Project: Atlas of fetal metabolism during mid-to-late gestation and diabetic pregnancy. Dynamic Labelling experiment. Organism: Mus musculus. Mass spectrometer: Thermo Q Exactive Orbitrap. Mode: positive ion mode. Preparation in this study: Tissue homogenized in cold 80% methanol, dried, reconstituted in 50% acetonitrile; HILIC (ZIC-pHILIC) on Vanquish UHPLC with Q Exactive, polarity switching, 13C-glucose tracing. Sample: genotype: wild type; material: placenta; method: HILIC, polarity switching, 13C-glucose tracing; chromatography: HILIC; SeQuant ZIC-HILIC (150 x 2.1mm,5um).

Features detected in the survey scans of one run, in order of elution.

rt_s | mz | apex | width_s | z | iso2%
7 | 402.8811 | 2.8e4 | 36 | - | -
7 | 592.8266 | 1.7e4 | 30 | - | -
7 | 654.8265 | 7.5e3 | 26 | - | -
14 | 168.9423 | 3.6e3 | 33 | - | -
17 | 173.1361 | 2.6e3 | 73 | - | -
21 | 930.6561 | 3.3e3 | 57 | - | -
21 | 544.8202 | 3.1e3 | 46 | - | -
21 | 132.1016 | 3.0e3 | 30 | - | -
21 | 203.1832 | 2.9e3 | 70 | - | -
21 | 464.8329 | 2.8e3 | 20 | - | -
21 | 88.0397 | 2.3e3 | 73 | - | -
24 | 544.7950 | 1.0e4 | 70 | - | -
24 | 169.0886 | 2.4e3 | 60 | - | -
27 | 90.0917 | 4.2e4 | 30 | - | -
27 | 294.8724 | 2.1e4 | 60 | - | -
27 | 504.8032 | 1.8e4 | 66 | - | -
27 | 610.7673 | 1.1e4 | 66 | - | -
27 | 672.7667 | 5.5e3 | 50 | - | -
27 | 602.7535 | 3.3e3 | 43 | - | -
31 | 292.8753 | 6.4e4 | 60 | - | -
31 | 398.8393 | 3.8e4 | 63 | - | -
31 | 226.9039 | 2.9e4 | 60 | - | -
31 | 438.8317 | 2.0e4 | 70 | - | -
31 | 400.8361 | 1.1e4 | 66 | - | -
31 | 186.9117 | 1.1e4 | 60 | - | -
31 | 390.8262 | 8.4e3 | 53 | - | -
31 | 564.7585 | 4.1e3 | 40 | - | -
31 | 270.8937 | 3.3e3 | 40 | - | -
31 | 378.8543 | 2.9e3 | 43 | - | -
31 | 612.7877 | 2.9e3 | 23 | - | -
31 | 225.1841 | 2.6e3 | 30 | - | -
31 | 209.1532 | 2.3e3 | 50 | - | -
34 | 332.8677 | 4.2e4 | 63 | - | -
34 | 80.9483 | 3.2e4 | 53 | - | -
34 | 334.8646 | 1.3e4 | 66 | - | -
34 | 284.8624 | 1.1e4 | 50 | - | -
34 | 292.0345 | 6.2e3 | 53 | - | -
34 | 694.7479 | 3.5e3 | 53 | - | -
34 | 778.7303 | 2.9e3 | 53 | - | -
34 | 206.0665 | 2.9e3 | 33 | - | -
